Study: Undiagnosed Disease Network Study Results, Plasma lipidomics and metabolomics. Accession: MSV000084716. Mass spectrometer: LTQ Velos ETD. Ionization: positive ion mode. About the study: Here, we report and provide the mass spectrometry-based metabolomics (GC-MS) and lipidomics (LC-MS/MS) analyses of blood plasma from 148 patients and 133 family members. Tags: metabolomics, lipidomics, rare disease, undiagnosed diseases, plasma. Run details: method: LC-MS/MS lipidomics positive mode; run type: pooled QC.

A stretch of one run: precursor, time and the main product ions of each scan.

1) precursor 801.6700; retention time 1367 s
184.035	100
185.018	15
783.757	13

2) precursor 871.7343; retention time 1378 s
268.102	6
574.410	6
633.571	7
688.038	17
688.692	100
689.745	12
736.799	5
787.725	7
812.735	66
813.727	45
826.779	6
835.800	6
842.842	11
852.693	10
853.802	18
854.882	8
855.718	5

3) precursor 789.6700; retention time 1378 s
184.019	100
184.961	23
185.955	6
770.719	9
771.683	14

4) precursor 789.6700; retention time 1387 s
184.009	100
185.005	27
186.023	9
771.717	21

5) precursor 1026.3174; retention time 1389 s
237.007	13
756.197	5
977.317	35
978.265	100

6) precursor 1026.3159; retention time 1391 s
237.015	15
755.219	8
976.391	14
977.307	100

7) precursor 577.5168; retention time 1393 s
121.004	4
123.002	5
134.980	9
136.986	6
149.017	7
151.044	6
163.041	4
165.089	6
221.260	5
237.285	4
239.161	36
247.180	22
265.196	79
313.227	42
321.216	15
341.263	6
503.503	8
558.566	3
559.558	7
577.512	100

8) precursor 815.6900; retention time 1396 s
184.053	100
185.049	16
186.040	5
797.788	18

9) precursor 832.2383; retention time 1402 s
147.066	6
149.045	37
167.055	6
184.073	12
207.032	4
221.084	48
225.043	21
239.095	19
266.999	8
281.051	45
285.010	27
299.062	41
326.966	5
341.018	26
344.977	11
355.070	100
359.028	24
400.984	13
415.037	24
418.995	5
429.088	5

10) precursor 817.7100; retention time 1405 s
183.983	100
184.983	27
185.968	10
799.725	12

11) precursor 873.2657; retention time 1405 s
105.890	5
110.130	6
146.982	27
162.956	15
171.207	5
184.073	100
185.076	8
185.920	6
224.763	6
309.279	40
318.993	5
328.393	5
334.699	6
341.147	5
429.487	6
442.316	7
442.369	6
609.920	6
621.565	6
637.834	8
689.582	6
690.540	8
721.355	5
732.145	6
813.573	28
814.588	8

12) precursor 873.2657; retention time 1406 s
309.327	8
689.680	4
690.598	4
748.774	4
812.611	16
813.633	100
814.628	46
854.750	13
855.664	13
856.588	8

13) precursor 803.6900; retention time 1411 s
184.009	100
185.023	27
186.027	9
785.762	21

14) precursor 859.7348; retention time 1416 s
184.009	22
385.386	24
386.303	22
413.412	6
474.384	86
475.415	100
511.998	4
572.570	5
574.574	10
575.598	4
601.617	5
618.785	7
619.811	8
620.869	6
621.553	15
635.555	4
676.585	13
695.682	5
718.762	7
781.784	5
799.859	14
800.695	14
801.799	4
823.838	8
824.775	5
829.931	70
830.726	20
841.689	69
842.874	5
850.572	6
859.730	41

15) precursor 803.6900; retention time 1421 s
183.991	100
184.966	21
185.982	6
785.689	17

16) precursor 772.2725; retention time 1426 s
147.066	8
149.045	53
167.055	8
184.074	11
207.032	14
209.012	4
221.085	100
225.043	69
239.095	39
281.051	37
295.103	23
299.062	35
355.070	12
369.122	7

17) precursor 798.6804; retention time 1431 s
184.073	100
185.077	9
264.268	4

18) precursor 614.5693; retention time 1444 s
264.218	6
313.333	1
341.361	2
368.377	3
392.375	10
415.257	3
579.605	3
596.532	2
597.481	7
614.576	100

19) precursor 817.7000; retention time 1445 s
184.014	100
184.989	25
185.983	9
799.733	22

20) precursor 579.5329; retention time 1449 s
123.076	4
125.040	3
136.953	8
139.096	2
151.026	4
165.050	3
179.141	2
193.195	2
221.138	5
239.131	35
249.168	5
267.153	27
295.222	6
296.287	1
309.239	4
313.248	2
327.187	2
453.211	3
519.355	3
521.234	2
543.298	1
560.621	2
561.580	7
570.965	8
579.540	100

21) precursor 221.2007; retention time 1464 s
110.938	7
122.144	5
136.127	7
147.055	5
151.152	6
155.098	4
159.056	6
161.150	17
162.096	36
164.167	12
165.128	16
175.156	21
177.040	5
179.206	6
180.050	5
185.187	5
193.158	14
196.013	4
203.217	100
204.203	17

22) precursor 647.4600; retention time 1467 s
347.339	13
385.388	19
441.457	100
442.291	17
591.545	50
592.457	8

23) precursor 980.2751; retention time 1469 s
147.066	14
149.045	84
167.055	13
207.032	14
209.012	5
221.084	97
225.043	66
239.095	40
266.999	12
281.051	97
285.010	38
295.103	7
299.062	94
324.987	5
326.966	11
341.018	89
344.976	23
355.070	100
359.028	89
400.984	20
415.037	52
418.995	7
429.088	27
475.003	9

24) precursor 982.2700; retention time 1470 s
221.217	8
249.064	5
265.119	6
267.047	11
268.063	5
281.081	86
282.077	34
283.058	30
285.033	4
299.061	22
300.118	9
301.161	6
325.063	9
326.120	5
327.116	6
341.065	44
342.077	20
343.068	23
355.125	57
356.127	27
357.104	24
359.095	8
361.082	4
415.046	9
416.115	4
417.129	7
429.134	100
430.133	66
431.139	68
503.164	70
504.186	53
505.168	55
964.698	6
965.372	9

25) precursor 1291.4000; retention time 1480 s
361.368	17
558.746	14
705.553	19
824.845	15
875.578	17
922.600	14
928.905	48
930.006	17
943.115	26
977.783	21
1008.102	15
1089.901	27
1091.608	28
1133.215	21
1137.881	26
1141.630	28
1162.909	19
1180.906	26
1188.892	15
1190.849	21
1206.318	19
1207.152	22
1215.653	14
1219.112	15
1220.328	16
1225.118	38
1229.207	31
1231.061	52
1232.107	56
1233.050	25
1234.621	17
1241.966	13
1255.616	16
1260.868	17
1273.065	63
1273.854	100

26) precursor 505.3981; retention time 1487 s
167.139	4
250.317	6
251.297	5
253.069	4
364.433	5
417.861	7
428.377	5
429.469	12
431.246	9
445.346	22
446.234	8
447.391	30
448.198	6
459.521	7
461.370	5
463.448	5
469.477	14
470.454	5
487.442	100
488.527	24
496.920	98
497.699	5
499.576	4

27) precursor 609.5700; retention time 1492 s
137.081	16
138.097	7
151.091	11
152.113	5
165.146	7
179.167	6
193.179	5
249.285	22
250.285	20
267.285	100
268.277	87
269.244	11
323.351	5
324.362	5
325.368	5
590.709	7
591.708	5

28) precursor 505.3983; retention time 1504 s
208.999	5
253.065	10
266.324	5
267.239	6
269.090	5
283.069	5
298.956	4
303.184	5
307.346	6
315.233	5
335.264	6
357.180	6
371.296	6
406.447	5
407.466	6
416.178	4
418.496	5
420.281	6
428.403	7
443.403	9
445.449	17
447.343	10
449.479	9
459.456	6
461.461	9
462.277	5
463.457	15
468.254	5
469.488	20
470.463	5
475.854	5
477.459	13
487.356	73
488.414	24
496.984	100

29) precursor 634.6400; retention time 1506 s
252.269	12
253.273	13
264.269	88
265.272	100
266.279	25
282.279	24
283.283	27
284.286	6
368.389	12
369.393	5
615.627	5
616.638	19
634.645	6

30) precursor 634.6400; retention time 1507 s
265.285	63
266.235	17
282.302	9
283.284	8
368.416	6
369.417	7
603.646	18
604.661	9
615.790	100
616.593	50

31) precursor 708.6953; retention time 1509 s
411.359	7
523.453	6
632.634	75
648.587	5
650.603	100
663.361	16
673.579	7
690.551	25
691.608	18

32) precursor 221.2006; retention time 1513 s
109.115	4
123.091	8
125.164	4
133.025	17
136.108	7
153.057	8
161.061	29
162.047	5
163.117	19
164.090	9
165.112	8
175.146	12
179.003	9
180.093	6
185.200	8
193.012	19
203.211	100
204.228	14
209.093	7

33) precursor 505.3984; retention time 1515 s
163.137	5
243.275	5
253.013	7
266.309	4
283.113	7
305.182	5
313.203	4
347.362	8
361.269	8
375.257	6
379.314	9
393.057	6
403.305	5
415.276	5
417.245	14
420.468	4
428.225	6
431.351	11
435.314	9
443.418	7
445.145	34
447.360	15
449.487	4
458.270	5
459.369	5
461.307	4
462.304	5
469.698	18
473.181	5
476.189	7
478.507	5
487.379	100
488.385	21
489.281	6
496.831	84
497.478	50

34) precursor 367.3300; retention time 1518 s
105.021	17
109.055	14
111.071	18
130.994	20
133.019	62
145.006	93
147.043	70
159.059	100
161.061	21
173.066	42
179.192	15
185.062	16
187.100	31
193.211	18
199.109	28
201.114	31
213.137	40
219.189	56
227.147	37
233.194	24
241.157	86
247.265	32
255.174	59
257.275	19
259.229	29
261.242	19
269.217	21
271.327	22
273.266	25
283.230	20
285.213	21
287.311	20
301.277	18
311.223	29
339.324	14
349.240	39

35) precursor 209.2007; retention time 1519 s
100.090	22
124.154	6
135.137	8
137.128	4
139.079	21
148.973	63
151.149	9
152.117	33
153.082	12
163.187	5
166.943	41
173.155	6
181.172	6
182.190	62
191.106	100
192.154	20

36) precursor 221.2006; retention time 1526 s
109.111	11
123.095	12
135.016	9
136.097	6
138.147	6
139.106	5
147.100	5
151.141	7
152.099	7
159.192	5
161.037	32
162.028	24
163.021	23
164.170	13
165.149	12
175.142	34
177.122	7
179.217	33
180.114	8
193.105	22
203.109	100
208.979	7

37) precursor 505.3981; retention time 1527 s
251.197	7
253.068	8
267.308	6
281.103	4
283.027	4
299.158	5
311.309	7
329.228	4
333.119	4
370.922	5
371.801	5
373.209	5
375.333	5
391.299	4
407.331	4
445.238	18
446.445	6
447.332	21
449.492	5
455.383	4
461.471	8
463.545	4
469.447	9
470.259	9
486.548	7
487.442	73
488.562	27
491.735	5
496.895	100

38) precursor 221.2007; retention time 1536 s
81.079	8
111.141	4
123.096	10
133.007	8
136.114	17
137.127	11
139.110	12
148.020	6
149.099	9
150.117	5
159.108	4
161.132	49
163.156	11
165.212	22
175.079	22
179.186	30
184.969	20
193.139	39
203.181	100

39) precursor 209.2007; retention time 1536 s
113.076	5
124.052	16
138.088	5
139.181	26
149.017	60
151.190	8
153.193	17
163.186	8
167.114	36
173.189	5
181.230	7
191.179	100

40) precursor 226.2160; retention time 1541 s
86.089	54
100.056	43
123.110	8
141.120	24
150.094	18
155.132	6
166.037	100
167.083	77
168.073	6
169.086	5
184.160	7
208.129	31
209.186	11
